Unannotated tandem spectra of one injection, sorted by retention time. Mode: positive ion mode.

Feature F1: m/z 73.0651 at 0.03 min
> 52.7720 (17%)
> 52.9936 (14%)
> 55.0548 (28%)
> 64.9455 (16%)
> 66.2253 (14%)
> 66.6753 (14%)
> 68.0199 (16%)
> 69.0949 (16%)
> 73.0653 (100%)

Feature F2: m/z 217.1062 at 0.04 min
> 69.0704 (100%)
> 83.0493 (11%)
> 89.0598 (18%)
> 101.0598 (10%)
> 111.0441 (45%)
> 111.1167 (63%)
> 131.0014 (5%)
> 132.9948 (6%)
> 155.0696 (82%)
> 158.9738 (10%)
> 173.0803 (92%)
> 176.9838 (21%)
> 199.0962 (5%)
> 217.1051 (86%)

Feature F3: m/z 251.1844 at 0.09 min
> 59.0498 (30%)
> 98.9841 (5%)
> 101.0601 (4%)
> 120.0569 (11%)
> 149.0230 (100%)
> 186.9233 (4%)
> 194.9397 (6%)
> 210.9494 (5%)
> 214.9162 (11%)

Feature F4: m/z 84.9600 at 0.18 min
> 56.9654 (100%)
> 67.0171 (12%)
> 67.0547 (14%)
> 78.9363 (6%)
> 84.9600 (25%)

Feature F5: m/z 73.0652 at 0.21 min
> 55.0550 (18%)
> 60.2646 (16%)
> 65.6577 (15%)
> 73.0652 (100%)

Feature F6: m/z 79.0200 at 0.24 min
> 52.3968 (5%)
> 56.9654 (72%)
> 61.0111 (13%)
> 62.0188 (6%)
> 63.9984 (68%)
> 64.3391 (5%)
> 66.8238 (5%)
> 79.0217 (100%)

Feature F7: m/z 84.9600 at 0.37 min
> 56.9654 (100%)
> 67.0170 (8%)
> 67.0547 (16%)
> 69.0342 (11%)
> 84.9600 (39%)

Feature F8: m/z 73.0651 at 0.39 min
> 55.0550 (8%)
> 56.0501 (11%)
> 60.2449 (5%)
> 60.9774 (5%)
> 62.7750 (5%)
> 63.5240 (6%)
> 73.0652 (100%)

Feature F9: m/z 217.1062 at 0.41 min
> 55.0549 (8%)
> 69.0704 (100%)
> 73.0652 (7%)
> 83.0495 (11%)
> 89.0599 (19%)
> 101.0600 (7%)
> 111.0440 (36%)
> 111.1167 (66%)
> 131.0012 (6%)
> 155.0697 (68%)
> 173.0803 (67%)
> 176.9840 (15%)
> 199.0955 (8%)
> 217.1053 (68%)

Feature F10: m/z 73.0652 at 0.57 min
> 55.0550 (29%)
> 56.0503 (7%)
> 73.0652 (100%)

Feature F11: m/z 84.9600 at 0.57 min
> 56.9654 (100%)
> 67.0171 (25%)
> 67.0546 (24%)
> 84.9600 (44%)

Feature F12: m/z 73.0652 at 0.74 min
> 54.3156 (6%)
> 55.0548 (35%)
> 56.0501 (13%)
> 56.9656 (7%)
> 57.7747 (6%)
> 58.6899 (6%)
> 73.0652 (100%)

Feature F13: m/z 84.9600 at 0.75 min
> 56.9654 (100%)
> 67.0170 (7%)
> 67.0548 (14%)
> 84.9602 (35%)

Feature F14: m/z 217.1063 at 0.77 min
> 55.0549 (6%)
> 69.0704 (100%)
> 83.0497 (12%)
> 83.0861 (8%)
> 89.0601 (17%)
> 101.0599 (11%)
> 111.0440 (38%)
> 111.1169 (57%)
> 131.0015 (6%)
> 155.0698 (65%)
> 173.0804 (68%)
> 176.9845 (10%)
> 199.0968 (6%)
> 217.1053 (61%)

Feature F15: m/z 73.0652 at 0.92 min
> 55.0548 (20%)
> 56.0500 (8%)
> 62.4009 (8%)
> 65.6127 (8%)
> 70.9779 (7%)
> 73.0653 (100%)

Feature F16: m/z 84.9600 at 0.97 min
> 56.9655 (100%)
> 67.0548 (7%)
> 67.9490 (7%)
> 84.9601 (19%)

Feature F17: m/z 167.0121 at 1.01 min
> 59.0498 (5%)
> 73.0652 (19%)
> 84.9600 (100%)
> 89.0600 (4%)
> 102.9701 (6%)
> 105.0333 (4%)
> 107.0854 (5%)
> 111.0204 (8%)
> 121.1009 (4%)
> 125.9862 (4%)
> 149.0228 (24%)
> 149.0436 (6%)

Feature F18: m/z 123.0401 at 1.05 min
> 68.9826 (29%)
> 79.0182 (3%)
> 86.9929 (100%)
> 87.9936 (9%)
> 100.0244 (3%)
> 105.0032 (66%)
> 106.0039 (6%)

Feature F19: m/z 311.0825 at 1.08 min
> 84.9599 (8%)
> 152.0298 (9%)
> 170.0405 (16%)
> 180.0248 (100%)
> 181.0268 (12%)
> 198.0355 (60%)
> 199.0367 (9%)
> 201.8975 (9%)
> 219.9089 (9%)
> 229.8923 (15%)
> 237.0071 (8%)
> 247.9030 (21%)
> 265.9137 (7%)
> 289.0612 (14%)

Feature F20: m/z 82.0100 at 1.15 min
> 58.9984 (10%)
> 62.0243 (4%)
> 71.0295 (100%)
> 80.0347 (25%)

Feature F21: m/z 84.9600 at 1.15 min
> 56.9655 (100%)
> 84.9601 (40%)

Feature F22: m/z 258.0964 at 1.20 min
> 84.9600 (23%)
> 96.0446 (8%)
> 188.9551 (7%)
> 198.9394 (32%)
> 199.9404 (4%)
> 216.9498 (100%)
> 217.9513 (13%)
> 234.9603 (53%)
> 235.9616 (7%)
> 258.0964 (48%)

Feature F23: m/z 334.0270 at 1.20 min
> 84.9599 (7%)
> 129.1019 (19%)
> 200.9729 (19%)
> 201.9729 (6%)
> 216.9504 (8%)
> 218.9824 (39%)
> 219.9840 (27%)
> 220.9810 (10%)
> 251.0305 (25%)
> 288.0232 (100%)
> 289.0226 (9%)
> 306.0345 (24%)
> 316.0339 (8%)
> 317.0497 (7%)

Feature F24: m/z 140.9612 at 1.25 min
> 82.0141 (76%)
> 83.0146 (5%)
> 100.0245 (100%)
> 101.0252 (7%)
> 112.0505 (14%)
> 112.9667 (4%)
> 118.0348 (11%)

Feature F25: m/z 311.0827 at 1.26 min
> 152.0299 (8%)
> 170.0406 (18%)
> 180.0249 (100%)
> 181.0262 (10%)
> 198.0355 (56%)
> 199.0363 (3%)
> 205.0567 (4%)
> 235.0677 (3%)

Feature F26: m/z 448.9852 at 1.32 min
> 112.0507 (7%)
> 122.9245 (25%)
> 187.9623 (4%)
> 212.8422 (6%)
> 235.0442 (19%)
> 251.0303 (16%)
> 253.0535 (34%)
> 254.0561 (4%)
> 280.0482 (4%)
> 281.0634 (100%)
> 282.0695 (11%)
> 319.0205 (26%)
> 337.0151 (4%)
> 398.9977 (3%)

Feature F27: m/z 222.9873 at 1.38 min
> 56.0501 (5%)
> 88.0219 (41%)
> 104.1072 (4%)
> 134.0267 (100%)
> 149.0230 (41%)
> 177.0544 (4%)
> 222.9877 (12%)

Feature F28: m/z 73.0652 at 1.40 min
> 51.7414 (13%)
> 55.0550 (17%)
> 56.0500 (79%)
> 56.9653 (100%)
> 58.0657 (40%)
> 73.0653 (38%)

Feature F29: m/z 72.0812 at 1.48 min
> 53.0392 (3%)
> 55.0549 (65%)
> 56.0501 (10%)
> 57.0579 (28%)
> 72.0812 (100%)

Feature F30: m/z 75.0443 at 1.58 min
> 56.9655 (10%)
> 57.0341 (100%)
> 58.0295 (6%)
> 58.0659 (5%)
> 75.0444 (26%)

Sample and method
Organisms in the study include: Bacteria, Fungi
Instrument: Q Exactive Plus
Setting: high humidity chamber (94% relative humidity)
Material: building material coupon swab
Title: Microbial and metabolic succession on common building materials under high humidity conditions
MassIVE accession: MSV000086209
